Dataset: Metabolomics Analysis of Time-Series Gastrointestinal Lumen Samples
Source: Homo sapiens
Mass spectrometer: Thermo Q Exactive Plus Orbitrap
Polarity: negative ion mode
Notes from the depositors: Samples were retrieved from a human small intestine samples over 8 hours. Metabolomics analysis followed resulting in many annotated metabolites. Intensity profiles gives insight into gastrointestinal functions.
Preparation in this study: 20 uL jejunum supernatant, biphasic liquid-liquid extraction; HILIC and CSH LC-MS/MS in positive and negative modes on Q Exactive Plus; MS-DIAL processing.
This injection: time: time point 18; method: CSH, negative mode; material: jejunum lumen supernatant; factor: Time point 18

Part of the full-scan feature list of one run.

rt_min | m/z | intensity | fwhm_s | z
0.05 | 212.9257 | 2.6e5 | 18 | -
0.05 | 364.8873 | 8.3e4 | 5 | -
0.07 | 132.0186 | 7.4e4 | 2 | -
0.11 | 215.0807 | 9.2e4 | 4 | -
0.11 | 141.0125 | 7.1e4 | 6 | -
0.12 | 368.2450 | 9.0e4 | 2 | -
0.15 | 137.0256 | 1.9e5 | 4 | -
0.15 | 175.9514 | 1.1e5 | 6 | -
0.16 | 116.9706 | 2.1e5 | 4 | -
0.17 | 238.8687 | 1.2e5 | 10 | -
0.18 | 299.0045 | 1.6e5 | 17 | -
0.18 | 237.8697 | 1.1e5 | 5 | -
0.19 | 370.8666 | 9.5e4 | 4 | -
0.20 | 352.9273 | 1.2e5 | 5 | -
0.20 | 212.1021 | 1.0e5 | 6 | -
0.22 | 118.9677 | 9.6e4 | 6 | -
0.23 | 358.9442 | 1.3e5 | 3 | -
0.23 | 220.0186 | 9.5e4 | 11 | -
0.23 | 169.8323 | 8.3e4 | 6 | -
0.23 | 212.0988 | 1.9e5 | 10 | -
0.23 | 212.0512 | 1.9e5 | 17 | -
0.25 | 137.0257 | 2.6e5 | 10 | -
0.25 | 116.9267 | 2.5e5 | 7 | -
0.25 | 149.9033 | 8.6e4 | 4 | -
0.26 | 135.0340 | 2.2e5 | 17 | -
0.26 | 123.9002 | 6.0e5 | 13 | -
0.26 | 260.9154 | 1.2e5 | 2 | -
0.26 | 181.0075 | 7.6e4 | 15 | -
0.28 | 212.0205 | 5.7e5 | 5 | -
0.29 | 116.9706 | 2.1e5 | 8 | -
0.29 | 147.9447 | 1.9e5 | 8 | -
0.29 | 149.9429 | 8.4e4 | 10 | -
0.30 | 246.9797 | 1.2e5 | 11 | -
0.30 | 212.1022 | 9.9e4 | 3 | -
0.30 | 412.8938 | 9.2e4 | 3 | -
0.31 | 123.9002 | 5.9e5 | 4 | -
0.33 | 142.0392 | 8.1e4 | 10 | -
0.36 | 236.9147 | 5.0e5 | 2 | -
0.36 | 377.1334 | 4.5e5 | 1 | -
0.36 | 125.8983 | 3.2e5 | 13 | -
0.36 | 369.2390 | 2.6e5 | 2 | -
0.36 | 158.8691 | 2.2e5 | 11 | -
0.36 | 127.8955 | 1.7e5 | 3 | -
0.36 | 160.8665 | 1.7e5 | 5 | -
0.36 | 368.2447 | 1.5e5 | 1 | -
0.36 | 199.9519 | 1.4e5 | 2 | -
0.36 | 213.0206 | 1.3e5 | 11 | -
0.36 | 174.9617 | 1.1e5 | 2 | -
0.36 | 162.8643 | 8.9e4 | 2 | -
0.37 | 160.8401 | 5.1e5 | 2 | -
0.37 | 162.8372 | 4.9e5 | 2 | -
0.37 | 169.8322 | 4.6e5 | 3 | -
0.37 | 171.8296 | 2.8e5 | 2 | -
0.37 | 145.0489 | 2.5e5 | 2 | -
0.37 | 173.0801 | 7.1e5 | 4 | -
0.37 | 132.8660 | 5.4e5 | 2 | -
0.37 | 159.0644 | 3.1e5 | 3 | -
0.37 | 125.0953 | 2.8e5 | 3 | -
0.37 | 137.0337 | 2.3e5 | 3 | -
0.38 | 165.0539 | 5.1e5 | 2 | -
0.38 | 261.1229 | 4.5e5 | 1 | -
0.38 | 129.0538 | 3.4e5 | 3 | -
0.38 | 121.0276 | 3.0e5 | 2 | -
0.38 | 143.0694 | 2.9e5 | 4 | -
0.38 | 605.3636 | 2.8e5 | 3 | -
0.38 | 211.0959 | 1.6e5 | 4 | -
0.39 | 116.3254 | 6.8e5 | 2 | -
0.39 | 116.9326 | 6.1e5 | 16 | -
0.39 | 214.1431 | 4.8e5 | 3 | -
0.39 | 293.1744 | 4.6e5 | 2 | -
0.39 | 159.1008 | 3.8e5 | 3 | -
0.39 | 116.3279 | 3.3e5 | 2 | -
0.40 | 304.2137 | 6.2e5 | 2 | -
0.40 | 325.1825 | 6.0e5 | 2 | -
0.40 | 212.0888 | 5.2e5 | 21 | -
0.40 | 143.0331 | 4.4e5 | 2 | -
0.40 | 173.1164 | 2.0e5 | 5 | -
0.40 | 415.3046 | 1.2e5 | 5 | -
0.40 | 157.0349 | 6.4e5 | 2 | -
0.40 | 213.0157 | 3.2e5 | 3 | -
0.40 | 135.0340 | 2.7e5 | 6 | -
0.40 | 211.2252 | 2.4e5 | 3 | -
0.40 | 256.2348 | 1.7e5 | 3 | -
0.40 | 227.1383 | 1.7e5 | 3 | -
0.40 | 131.0331 | 1.3e5 | 3 | -
0.41 | 180.0648 | 3.7e5 | 2 | -
0.41 | 197.0665 | 3.4e5 | 2 | -
0.42 | 164.0699 | 6.9e5 | 5 | -
0.42 | 172.9561 | 6.1e5 | 2 | -
0.42 | 201.1116 | 2.6e5 | 4 | -
0.43 | 228.1591 | 4.1e5 | 3 | -
0.43 | 156.9890 | 4.3e5 | 2 | -
0.43 | 385.1671 | 3.5e5 | 2 | -
0.43 | 199.1323 | 3.2e5 | 3 | -
0.43 | 203.0809 | 2.3e5 | 3 | -
0.44 | 964.5977 | 7.2e5 | 2 | -
0.44 | 935.5939 | 6.1e5 | 2 | -
0.44 | 116.0771 | 5.9e5 | 3 | -
0.44 | 493.3126 | 5.7e5 | 2 | -
0.44 | 570.2879 | 3.7e5 | 2 | -
